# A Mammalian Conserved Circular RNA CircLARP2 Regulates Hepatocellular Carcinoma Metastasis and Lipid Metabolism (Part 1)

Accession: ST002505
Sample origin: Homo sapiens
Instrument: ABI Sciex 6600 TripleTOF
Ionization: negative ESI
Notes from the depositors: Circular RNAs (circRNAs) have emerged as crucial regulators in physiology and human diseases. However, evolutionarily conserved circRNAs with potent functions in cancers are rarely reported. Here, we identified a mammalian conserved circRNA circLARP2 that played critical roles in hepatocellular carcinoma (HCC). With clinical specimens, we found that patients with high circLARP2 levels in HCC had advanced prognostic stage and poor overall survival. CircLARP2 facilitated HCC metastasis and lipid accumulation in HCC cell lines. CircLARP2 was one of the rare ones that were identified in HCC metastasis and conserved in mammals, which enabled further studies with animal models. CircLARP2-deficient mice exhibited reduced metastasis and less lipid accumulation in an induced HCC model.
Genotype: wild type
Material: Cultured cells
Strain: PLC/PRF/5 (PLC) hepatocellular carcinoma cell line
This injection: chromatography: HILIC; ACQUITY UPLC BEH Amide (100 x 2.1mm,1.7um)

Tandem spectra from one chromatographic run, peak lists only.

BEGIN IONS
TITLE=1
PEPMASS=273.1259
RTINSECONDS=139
61.9873 33
74.0254 100
82.9754 33
96.9577 33
97.0324 33
END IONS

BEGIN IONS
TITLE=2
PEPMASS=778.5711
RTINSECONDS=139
61.9906 3
255.2362 3
259.2477 3
267.2313 3
285.2559 3
301.2072 3
303.2298 31
305.2469 4
327.2327 6
328.2375 3
329.2387 10
702.5294 9
704.5196 7
704.5643 7
728.5079 6
728.5572 8
776.5532 43
778.5632 100
END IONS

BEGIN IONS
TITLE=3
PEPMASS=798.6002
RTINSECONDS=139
281.2498 17
301.2121 8
303.2274 13
305.2518 8
309.2640 8
309.2813 17
331.2662 8
704.5383 8
716.5200 8
724.4971 8
724.5236 13
746.5610 13
748.5012 13
748.5204 17
778.4927 13
778.5868 81
779.5673 17
798.5920 100
END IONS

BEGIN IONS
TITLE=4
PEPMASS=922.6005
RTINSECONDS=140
61.9906 13
116.9700 4
135.9220 4
141.0128 9
179.0354 13
746.4804 9
746.5035 22
754.5758 100
755.5681 13
776.5336 9
776.5767 9
778.5711 13
828.4768 9
828.4971 9
828.5577 13
828.5981 18
848.6096 13
922.6070 18
END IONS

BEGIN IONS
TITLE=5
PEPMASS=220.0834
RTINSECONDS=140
149.0551 100
164.0654 100
205.1275 100
END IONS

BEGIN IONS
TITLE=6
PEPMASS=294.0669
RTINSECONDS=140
61.9906 67
124.0479 100
124.0557 33
220.1754 33
END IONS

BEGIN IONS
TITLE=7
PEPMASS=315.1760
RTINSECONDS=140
40.0219 50
41.9987 50
74.0254 100
116.9229 50
124.0525 50
168.1801 100
180.1747 50
197.0638 50
227.0651 100
237.1906 100
255.2317 100
269.1942 50
END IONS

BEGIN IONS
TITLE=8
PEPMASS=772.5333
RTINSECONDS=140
227.0714 3
229.1959 3
237.1906 1
281.2428 4
282.2476 6
282.2617 1
283.2470 8
327.2302 38
328.2375 3
444.2590 1
444.2767 1
462.3033 7
507.3259 1
508.3107 1
698.4795 1
770.1059 1
770.1488 3
772.5371 100
END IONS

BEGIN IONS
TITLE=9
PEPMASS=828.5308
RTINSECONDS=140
281.2499 13
327.2251 8
746.5035 34
750.5400 35
751.5528 8
754.5643 100
755.5450 8
769.5640 8
772.5098 8
772.5371 8
772.5684 13
776.5690 8
778.5673 17
778.5829 8
798.5801 8
824.4576 8
824.4898 13
824.5504 13
END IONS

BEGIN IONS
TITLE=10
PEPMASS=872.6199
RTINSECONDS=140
61.9917 5
87.0078 5
141.0145 5
281.2428 11
778.5633 16
778.5986 11
792.5519 100
793.5214 11
793.5452 16
793.5768 11
798.5880 70
799.6009 16
816.5486 11
866.5626 21
866.5956 11
867.5307 11
867.5638 11
872.6121 26
END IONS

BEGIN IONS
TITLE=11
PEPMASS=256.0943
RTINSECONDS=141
124.0541 100
END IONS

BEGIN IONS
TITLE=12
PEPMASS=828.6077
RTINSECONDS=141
61.9873 9
281.2499 14
303.2298 14
327.2378 14
742.5200 25
742.5659 14
742.5774 14
746.4920 46
752.5432 67
754.5682 100
755.5605 18
776.5651 18
778.5633 14
816.5366 14
816.5687 14
816.5847 14
826.5851 18
828.5982 18
END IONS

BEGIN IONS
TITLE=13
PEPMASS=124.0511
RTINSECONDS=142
123.9023 100
END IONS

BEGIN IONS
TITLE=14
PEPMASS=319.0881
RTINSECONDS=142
61.9873 100
233.1611 17
END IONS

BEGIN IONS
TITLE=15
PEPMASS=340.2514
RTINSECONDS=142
61.9862 100
END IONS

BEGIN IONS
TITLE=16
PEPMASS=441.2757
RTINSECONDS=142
99.0610 50
178.1191 50
235.1457 100
267.1578 50
299.1452 50
299.1598 50
363.3035 100
397.2953 50
END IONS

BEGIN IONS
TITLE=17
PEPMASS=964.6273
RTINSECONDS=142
179.0316 9
180.0144 4
279.2152 4
279.2387 7
281.2452 9
730.5384 9
730.5953 4
768.5508 100
769.5211 4
769.5523 11
770.5661 4
783.4995 4
792.5599 4
804.4398 4
804.5793 9
842.5828 11
842.6154 4
964.6371 11
END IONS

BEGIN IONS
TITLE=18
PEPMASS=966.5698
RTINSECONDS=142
119.9445 10
159.0274 10
179.0279 21
180.0201 21
281.2522 10
445.2368 10
730.5080 10
730.5574 10
767.5579 10
768.5508 85
768.5781 100
769.5367 10
769.5601 21
770.5349 10
804.4756 21
850.5837 21
964.5934 31
964.6545 31
END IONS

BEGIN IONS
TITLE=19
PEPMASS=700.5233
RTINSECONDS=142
179.0298 4
227.1964 4
253.2198 30
253.2467 4
254.2248 8
255.2362 17
281.2263 4
281.2522 27
282.2570 17
417.2343 4
418.2337 4
418.2854 4
436.2750 8
436.2838 4
446.2960 4
464.3237 13
683.3808 4
700.5197 100
END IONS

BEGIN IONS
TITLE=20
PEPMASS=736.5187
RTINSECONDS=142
227.1985 7
253.2109 27
255.2407 20
256.2294 7
281.2452 20
282.2546 13
301.2170 13
303.2323 45
304.2216 7
304.2387 7
418.2509 13
435.2542 7
450.2825 7
452.2765 7
464.2995 7
662.4735 56
700.5160 100
736.5284 53
END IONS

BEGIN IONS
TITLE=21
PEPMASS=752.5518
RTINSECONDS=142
229.2001 2
255.2295 3
281.2452 3
282.2452 2
283.2446 11
303.2298 10
304.2265 2
305.2567 4
327.2277 43
328.2223 3
331.2458 2
418.2768 3
436.2720 11
702.5331 3
746.5189 100
747.5212 13
747.5750 3
752.5508 40
END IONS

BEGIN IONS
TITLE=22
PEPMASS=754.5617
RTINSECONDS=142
242.2268 6
253.2109 6
279.2340 29
281.2499 32
282.2499 11
291.2342 11
303.2347 17
305.2592 17
306.2469 11
327.2302 23
672.4857 11
673.4589 11
746.5035 100
746.5227 96
746.5765 11
747.4905 17
752.5123 39
752.5740 65
END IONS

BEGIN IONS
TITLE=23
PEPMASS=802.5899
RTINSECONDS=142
61.9873 3
253.2087 3
255.2474 3
281.2475 14
327.2302 3
720.5012 3
726.2720 3
728.5573 100
729.5209 3
729.5513 12
729.5665 6
742.5276 7
744.5468 31
745.5402 4
752.5277 3
766.5266 4
794.5508 15
802.5996 20
END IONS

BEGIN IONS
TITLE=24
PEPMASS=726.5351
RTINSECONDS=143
253.2132 5
255.2296 4
279.2294 9
281.2500 28
282.2453 4
301.2220 4
303.2397 58
304.2340 4
307.2708 4
418.2712 4
436.2664 5
436.2751 5
720.4600 4
720.4977 5
722.5056 100
723.5220 9
723.5522 4
726.5336 83
END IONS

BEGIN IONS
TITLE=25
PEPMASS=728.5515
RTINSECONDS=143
140.0118 2
253.2200 14
255.2363 6
256.2295 4
267.2245 8
267.2406 4
279.2341 20
281.2453 52
282.2453 4
303.2299 4
307.2634 4
446.3021 4
466.3304 6
492.3542 4
722.5170 14
723.5295 4
726.5412 44
728.5537 100
END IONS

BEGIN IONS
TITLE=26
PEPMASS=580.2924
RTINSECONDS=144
59.0158 6
78.9626 11
152.9956 6
171.1010 17
201.1064 11
201.1243 11
224.0685 11
281.2429 47
426.1852 6
506.3233 100
507.3134 6
END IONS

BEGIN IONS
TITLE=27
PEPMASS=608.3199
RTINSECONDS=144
87.0039 17
125.0971 17
171.0992 50
199.1326 17
201.1044 17
224.0538 17
270.0688 17
281.2523 66
506.3075 83
506.3265 100
549.2481 17
END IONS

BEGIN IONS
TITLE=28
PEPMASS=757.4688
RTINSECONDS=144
59.0115 37
201.1064 18
253.2155 37
255.2251 18
267.2176 18
267.2429 92
268.2407 37
269.2427 37
279.2388 18
281.2453 100
282.2453 73
282.2548 37
392.2005 18
489.3159 37
493.2994 18
506.3297 37
675.4845 18
697.4923 18
END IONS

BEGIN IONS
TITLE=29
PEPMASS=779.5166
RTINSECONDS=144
61.9884 66
253.2155 13
255.2341 13
256.2205 13
267.2176 13
268.2269 13
270.2535 13
281.2429 40
281.2665 26
282.2453 26
697.4775 40
705.5086 40
730.5729 26
757.4855 26
757.5396 100
757.6092 39
758.5532 26
779.5206 26
END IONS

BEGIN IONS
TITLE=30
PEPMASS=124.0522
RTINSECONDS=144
79.9609 100
END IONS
